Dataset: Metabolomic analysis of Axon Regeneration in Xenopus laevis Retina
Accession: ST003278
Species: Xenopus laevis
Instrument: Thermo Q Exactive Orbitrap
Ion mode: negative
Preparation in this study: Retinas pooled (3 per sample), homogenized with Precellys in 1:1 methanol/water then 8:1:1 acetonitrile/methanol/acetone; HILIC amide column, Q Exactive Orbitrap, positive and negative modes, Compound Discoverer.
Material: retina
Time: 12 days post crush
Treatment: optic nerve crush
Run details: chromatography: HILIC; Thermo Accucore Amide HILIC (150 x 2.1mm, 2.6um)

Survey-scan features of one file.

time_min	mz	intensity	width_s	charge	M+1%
2.80	171.870	5.9e3	9	-	-
2.80	332.922	5.8e3	8	-	-
2.80	245.947	5.7e3	10	-	-
2.80	257.047	5.6e3	8	-	-
2.80	138.019	5.6e3	7	-	-
2.80	332.123	5.4e3	8	-	-
2.80	150.941	5.4e3	8	-	-
2.80	140.912	5.3e3	7	-	-
2.80	131.989	5.3e3	16	-	-
2.80	204.944	5.2e3	10	-	-
2.80	197.963	5.1e3	15	-	-
2.80	188.897	5.0e3	5	-	-
2.80	293.176	4.7e3	12	-	-
2.80	159.007	4.6e3	8	-	-
2.80	498.280	4.5e3	22	-	-
2.80	423.223	4.4e3	10	-	-
2.82	91.001	2.5e4	8	-	-
2.82	209.004	8.5e3	48	-	-
2.82	87.719	5.8e3	6	-	-
2.82	87.721	4.7e3	4	-	-
2.87	105.959	1.7e4	9	-	-
2.93	187.860	6.3e4	5	-	-
2.93	135.970	2.7e4	5	-	-
2.93	172.110	1.0e4	14	-	-
2.93	172.064	9.3e3	7	-	-
2.98	197.803	2.4e4	7	-	-
2.98	91.004	1.1e4	6	-	-
2.98	90.979	4.6e3	16	-	-
3.00	68.994	7.5e4	12	-	-
3.00	136.861	6.3e4	3	-	-
3.00	144.991	6.2e4	23	-	-
3.00	172.083	6.0e4	6	-	-
3.00	172.084	4.7e4	9	-	-
3.00	135.970	4.5e4	9	-	-
3.00	180.972	4.0e4	6	-	-
3.00	194.988	3.9e4	24	-	-
3.00	235.926	3.6e4	16	-	-
3.00	156.056	3.4e4	3	-	-
3.00	128.959	3.1e4	8	-	-
3.00	178.880	2.3e4	15	-	-
3.00	159.869	1.9e4	4	-	-
3.00	182.988	1.4e4	20	-	-
3.00	105.018	1.4e4	4	-	-
3.00	387.078	1.2e4	9	-	-
3.00	264.136	1.1e4	21	-	-
3.00	197.814	9.6e3	13	-	-
3.00	180.989	9.2e3	81	-	-
3.00	218.088	8.3e3	18	-	-
3.00	172.079	7.8e3	8	-	-
3.00	187.005	6.9e3	16	-	-
3.00	433.236	6.5e3	15	-	-
3.00	148.906	6.3e3	14	-	-
3.00	238.093	6.2e3	9	-	-
3.00	218.103	5.9e3	13	-	-
3.00	138.019	5.8e3	7	-	-
3.00	206.789	5.5e3	9	-	-
3.00	297.869	5.2e3	8	-	-
3.00	150.002	5.0e3	6	-	-
3.00	789.475	4.4e3	12	-	-
3.00	484.264	4.3e3	7	-	-
3.03	172.091	5.3e4	15	-	-
3.03	195.816	1.4e4	12	-	-
3.03	199.809	1.2e4	16	-	-
3.03	172.027	1.1e4	7	-	-
3.03	286.073	1.0e4	8	-	-
3.03	337.081	7.3e3	16	-	-
3.03	302.029	5.3e3	10	-	-
3.07	248.961	6.6e4	4	-	-
3.07	138.859	6.1e4	14	-	-
3.07	180.899	6.1e4	9	-	-
3.07	139.001	5.4e4	5	-	-
3.07	189.931	5.0e4	9	-	-
3.07	158.846	4.6e4	6	-	-
3.07	170.870	4.5e4	9	-	-
3.07	156.056	4.1e4	5	-	-
3.07	178.977	3.9e4	20	-	-
3.07	259.816	3.9e4	9	-	-
3.07	129.975	3.6e4	4	-	-
3.07	159.869	3.3e4	4	-	-
3.07	219.855	3.0e4	5	-	-
3.07	221.852	2.9e4	5	-	-
3.07	172.867	2.9e4	9	-	-
3.07	316.948	2.4e4	5	-	-
3.07	161.842	2.4e4	9	-	-
3.07	179.902	1.9e4	9	-	-
3.07	105.959	1.7e4	8	-	-
3.07	138.005	1.7e4	10	-	-
3.07	136.909	1.6e4	5	-	-
3.07	191.855	1.5e4	9	-	-
3.07	161.849	1.4e4	4	-	-
3.07	311.169	1.4e4	5	-	-
3.07	179.841	1.3e4	4	-	-
3.07	177.844	1.3e4	5	-	-
3.07	384.936	1.3e4	16	-	-
3.07	163.846	1.3e4	8	-	-
3.07	159.844	1.3e4	9	-	-
3.07	180.812	1.3e4	8	-	-
3.07	146.965	1.2e4	6	-	-
3.07	196.947	1.2e4	8	-	-
3.07	264.935	1.2e4	12	-	-
3.07	223.849	1.2e4	8	-	-
3.07	171.007	1.1e4	8	-	-
3.07	119.946	1.1e4	7	-	-
3.07	128.877	1.1e4	5	-	-
3.07	145.941	1.1e4	8	-	-
3.07	339.200	1.1e4	5	-	-
3.07	157.862	1.1e4	15	-	-
3.07	181.899	1.0e4	5	-	-
3.07	150.941	1.0e4	10	-	-
3.07	209.061	9.5e3	14	-	-
3.07	236.081	9.2e3	9	-	-
3.07	126.904	9.2e3	8	-	-
3.07	172.147	9.1e3	13	-	-
3.07	144.894	9.1e3	10	-	-
3.07	238.932	9.0e3	14	-	-
3.07	256.822	9.0e3	15	-	-
3.07	167.931	8.9e3	10	-	-
3.07	332.922	8.6e3	8	-	-
3.07	226.801	7.6e3	9	-	-
3.07	408.179	6.8e3	17	-	-
3.07	211.831	6.7e3	7	-	-
3.07	217.865	6.7e3	13	-	-
3.07	267.848	6.3e3	19	-	-
3.07	216.822	5.9e3	8	-	-
3.07	171.870	5.8e3	13	-	-
3.07	159.859	5.7e3	8	-	-
3.07	188.897	5.4e3	14	-	-
3.07	141.867	5.4e3	13	-	-
3.07	87.716	5.1e3	10	-	-
3.07	136.034	4.9e3	12	-	-
3.07	272.062	4.9e3	13	-	-
3.07	116.927	4.9e3	10	-	-
3.07	108.935	4.6e3	17	-	-
3.08	128.959	6.6e4	5	-	-
3.08	328.128	6.5e4	15	1	17
3.08	336.078	6.4e4	10	-	-
3.08	137.008	6.0e4	4	-	-
3.08	381.160	5.7e4	9	1	32
3.08	300.097	5.2e4	6	1	16
3.08	203.799	4.5e4	10	-	-
3.08	157.870	4.5e4	10	-	-
3.08	107.993	4.1e4	16	-	-
3.08	178.815	4.0e4	15	-	-
3.08	176.817	3.2e4	15	-	-
3.08	418.081	3.1e4	10	1	23
3.08	155.970	3.0e4	15	-	-
3.08	250.112	2.4e4	10	-	-
3.08	182.896	2.3e4	5	-	-
3.08	153.991	2.2e4	27	-	-
3.08	166.832	2.2e4	10	-	-
3.08	298.097	2.2e4	5	1	21
3.08	287.078	2.1e4	15	-	-
3.08	222.080	2.0e4	10	-	-
3.08	222.830	1.9e4	10	-	-
3.08	270.065	1.9e4	10	-	-
3.08	258.985	1.8e4	82	-	-
3.08	231.071	1.8e4	9	-	-
3.08	307.961	1.7e4	9	-	-
3.08	284.081	1.5e4	10	-	-
3.08	236.096	1.5e4	20	-	-
3.08	594.323	1.4e4	6	-	-
3.08	432.097	1.4e4	14	-	-
3.08	224.803	1.4e4	14	-	-
3.08	321.103	1.4e4	15	-	-
3.08	110.999	1.3e4	15	-	-
3.08	263.115	1.3e4	6	-	-
3.08	273.827	1.3e4	16	-	-
3.08	249.099	1.3e4	15	-	-
3.08	214.880	1.3e4	15	-	-
3.08	275.824	1.2e4	10	-	-
3.08	318.087	1.2e4	14	-	-
3.08	192.928	1.1e4	10	-	-
3.08	277.131	1.1e4	9	-	-
3.08	130.956	1.0e4	10	-	-
3.08	518.075	9.9e3	5	-	-
3.08	208.987	9.3e3	24	-	-
3.08	257.047	9.0e3	15	-	-
3.08	203.844	8.8e3	10	-	-
3.08	224.077	6.0e3	9	-	-
3.08	423.207	5.8e3	14	-	-
3.08	152.925	5.4e3	8	-	-
3.08	536.065	5.0e3	10	-	-
3.10	105.018	5.1e4	3	-	-
3.10	102.956	2.6e4	4	-	-
3.10	294.982	2.4e4	81	-	-
3.10	172.082	2.1e4	15	-	-
3.10	262.976	2.0e4	46	-	-
3.10	436.072	1.2e4	7	-	-
3.10	160.838	1.0e4	6	-	-
3.10	195.804	9.9e3	5	-	-
3.10	190.004	9.5e3	8	-	-
3.10	107.985	9.5e3	9	-	-
3.10	87.718	8.6e3	4	-	-
3.10	486.068	8.0e3	5	-	-
3.10	252.109	7.6e3	15	-	-
3.10	315.116	5.9e3	16	-	-
3.10	248.973	5.7e3	12	-	-
3.10	429.145	5.4e3	6	-	-
3.10	498.280	5.0e3	5	-	-
3.10	240.855	4.4e3	14	-	-
3.10	205.842	4.4e3	8	-	-
3.12	112.987	8.8e3	10	-	-
3.13	287.152	6.6e3	15	-	-
3.15	128.959	6.7e4	4	-	-
3.15	129.975	3.7e4	4	-	-
3.15	118.013	3.7e4	5	-	-
3.15	142.896	2.9e4	5	-	-
3.15	305.963	2.2e4	9	-	-
3.15	88.003	1.4e4	9	-	-
3.15	158.978	1.4e4	4	-	-
3.15	157.967	1.4e4	17	-	-
3.15	225.897	1.4e4	4	-	-
3.15	104.953	1.1e4	9	-	-
3.15	215.868	9.8e3	19	-	-
3.15	789.463	9.1e3	8	-	-
3.15	75.007	7.6e3	15	-	-
3.15	199.799	7.6e3	23	-	-
3.15	277.821	6.3e3	15	-	-
3.15	210.884	5.9e3	10	-	-
3.15	174.864	5.3e3	12	-	-
3.19	186.001	7.7e4	5	-	-
3.19	91.004	3.4e4	8	-	-
3.19	87.719	4.6e3	6	-	-
3.24	156.056	3.1e4	10	-	-
3.26	157.872	7.6e4	4	-	-
3.26	381.160	5.7e4	4	-	-
3.26	151.025	5.7e4	4	-	-
3.26	180.899	5.2e4	3	-	-
3.26	189.857	4.9e4	8	-	-
3.26	260.141	4.8e4	4	1	19
3.26	246.125	4.6e4	4	1	13
3.26	138.859	4.1e4	4	-	-
3.26	300.097	4.0e4	4	-	-
3.26	232.109	3.9e4	4	1	20
3.26	180.972	3.9e4	6	-	-
3.26	314.112	3.7e4	4	-	-
3.26	345.183	3.5e4	4	1	28
3.26	194.988	3.1e4	22	-	-
3.26	159.868	2.7e4	3	-	-
3.26	248.960	2.6e4	4	-	-
3.26	118.013	2.3e4	5	-	-
3.26	383.157	2.3e4	4	-	-
3.26	352.073	2.2e4	4	-	-
3.26	146.938	2.2e4	4	-	-
3.26	197.812	2.1e4	16	-	-
3.26	259.050	2.0e4	4	-	-
3.26	172.867	2.0e4	7	-	-
3.26	231.931	1.9e4	4	-	-
3.26	305.963	1.8e4	6	-	-
3.26	166.832	1.8e4	4	-	-
3.26	321.103	1.7e4	4	-	-
3.26	219.090	1.7e4	4	-	-
3.26	288.088	1.5e4	4	-	-
3.26	316.948	1.3e4	4	-	-
3.26	89.023	1.2e4	13	-	-
3.26	284.081	1.1e4	4	-	-
3.26	789.442	1.0e4	4	-	-
3.26	180.878	9.7e3	5	-	-
3.26	202.802	9.7e3	4	-	-
3.26	300.031	9.4e3	5	-	-
3.26	87.716	8.6e3	5	-	-
3.26	131.035	8.3e3	4	-	-
3.26	309.959	8.3e3	4	-	-
3.26	87.715	8.0e3	5	-	-
3.26	257.047	7.2e3	8	-	-
3.26	115.003	7.2e3	3	-	-
3.26	245.989	7.0e3	46	-	-
3.26	332.123	7.0e3	6	-	-
3.26	179.840	6.9e3	9	-	-
3.26	112.972	6.6e3	6	-	-
3.26	156.054	6.1e3	10	-	-
3.26	87.716	5.5e3	17	-	-
3.26	150.002	5.2e3	8	-	-
3.26	71.520	5.1e3	4	-	-
3.27	129.975	1.8e4	6	-	-
3.27	197.802	1.4e4	8	-	-
3.31	107.993	5.4e4	4	-	-
3.31	187.861	3.4e4	7	-	-
3.31	91.004	1.9e4	4	-	-
3.33	172.027	6.5e3	13	-	-
3.33	172.065	6.4e3	22	-	-
3.38	205.839	7.7e4	10	-	-
3.38	128.959	6.2e4	4	-	-
3.38	105.018	6.0e4	3	-	-
3.38	107.993	5.7e4	4	-	-
3.38	118.013	2.8e4	3	-	-
3.38	209.833	2.4e4	5	-	-
3.38	130.956	1.2e4	4	-	-
3.38	88.003	1.2e4	4	-	-
3.38	181.899	7.4e3	7	-	-
3.38	245.793	5.3e3	9	-	-
3.38	185.022	4.4e3	5	-	-
3.40	207.836	7.7e4	5	-	-
3.40	391.189	7.6e4	4	-	-
3.40	138.859	7.3e4	8	-	-
3.40	180.972	7.2e4	4	-	-
3.40	170.870	6.5e4	4	-	-
3.40	68.994	6.5e4	18	-	-
3.40	137.008	6.0e4	3	-	-
3.40	180.899	5.6e4	4	-	-
3.40	158.846	5.1e4	4	-	-
3.40	248.960	4.9e4	4	-	-
3.40	151.025	4.7e4	4	-	-
3.40	144.991	4.6e4	8	-	-
3.40	172.090	4.5e4	5	-	-
3.40	157.870	4.4e4	9	-	-
3.40	159.869	3.9e4	3	-	-
3.40	314.112	3.6e4	4	-	-
3.40	345.184	3.5e4	8	1	27
3.40	259.816	3.4e4	8	-	-
3.40	172.867	3.2e4	4	-	-
3.40	135.970	3.2e4	9	-	-
3.40	155.970	3.0e4	4	-	-
3.40	146.938	3.0e4	8	-	-
3.40	228.994	2.9e4	8	-	-
3.40	179.902	2.8e4	4	-	-
3.40	305.963	2.7e4	4	-	-
3.40	316.948	2.7e4	4	-	-
3.40	129.975	2.6e4	3	-	-
3.40	125.898	2.6e4	8	-	-
3.40	176.817	2.5e4	9	-	-
3.40	112.982	2.0e4	4	-	-
3.40	161.842	2.0e4	4	-	-
3.40	158.978	2.0e4	4	-	-
3.40	231.931	1.9e4	4	-	-
3.40	166.832	1.9e4	8	-	-
3.40	224.827	1.9e4	8	-	-
3.40	172.081	1.9e4	7	-	-
3.40	182.896	1.9e4	5	-	-
3.40	307.961	1.9e4	8	-	-
3.40	164.004	1.7e4	5	-	-
3.40	352.073	1.6e4	9	-	-
3.40	249.942	1.6e4	4	-	-
3.40	275.824	1.5e4	4	-	-
3.40	287.078	1.5e4	8	-	-
3.40	288.088	1.4e4	4	-	-
3.40	191.855	1.4e4	9	-	-
3.40	382.164	1.4e4	4	-	-
3.40	321.103	1.3e4	5	-	-
3.40	104.953	1.3e4	7	-	-
3.40	225.897	1.3e4	5	-	-
3.40	277.131	1.3e4	5	-	-
3.40	284.081	1.2e4	8	-	-
3.40	264.935	1.2e4	4	-	-
3.40	387.078	1.2e4	4	-	-
3.40	293.089	1.1e4	9	-	-
3.40	384.936	1.1e4	4	-	-
3.40	180.878	1.1e4	4	-	-
3.40	264.135	1.1e4	8	-	-
3.40	261.144	1.1e4	5	-	-
3.40	169.873	1.1e4	5	-	-
3.40	170.943	1.0e4	5	-	-
3.40	432.097	1.0e4	8	-	-
3.40	126.880	1.0e4	10	-	-
3.40	218.088	1.0e4	14	-	-
3.40	204.944	1.0e4	10	-	-
3.40	119.946	9.9e3	5	-	-
3.40	145.941	9.8e3	6	-	-
3.40	258.916	9.7e3	6	-	-
3.40	231.071	9.2e3	10	-	-
3.40	518.074	9.1e3	4	-	-
3.40	222.811	9.1e3	5	-	-
3.40	265.851	8.7e3	5	-	-
3.40	157.967	8.7e3	8	-	-
3.40	188.933	8.7e3	7	-	-
3.40	135.075	8.5e3	8	-	-
3.40	332.922	8.4e3	4	-	-
3.40	98.906	8.0e3	9	-	-
3.40	329.131	7.9e3	5	-	-
3.40	256.822	7.8e3	12	-	-
3.40	245.947	7.7e3	5	-	-
3.40	197.889	7.6e3	5	-	-
3.40	112.982	7.5e3	4	-	-
3.40	182.022	7.5e3	5	-	-
3.40	309.958	7.3e3	10	-	-
3.40	171.870	7.3e3	6	-	-
3.40	159.844	7.2e3	10	-	-
3.40	263.115	7.2e3	9	-	-
3.40	258.819	7.1e3	5	-	-
3.40	209.061	7.1e3	8	-	-
3.40	152.925	6.8e3	8	-	-
3.40	132.869	6.8e3	8	-	-
3.40	248.887	6.8e3	9	-	-
3.40	87.717	6.6e3	5	-	-
3.40	181.837	6.4e3	6	-	-
3.40	220.097	6.3e3	5	-	-
3.40	267.748	6.2e3	6	-	-
3.40	215.868	6.2e3	5	-	-
3.40	419.220	6.1e3	14	-	-
3.40	87.718	6.1e3	5	-	-
3.40	337.081	6.0e3	9	-	-
3.40	167.931	5.9e3	16	-	-
3.40	203.844	5.7e3	5	-	-
3.40	197.963	5.5e3	6	-	-
3.40	850.561	5.5e3	7	-	-
3.40	163.846	5.5e3	17	-	-
3.40	141.867	5.5e3	8	-	-
3.40	261.813	5.4e3	10	-	-
3.40	191.928	5.2e3	8	-	-
3.40	91.876	4.9e3	6	-	-
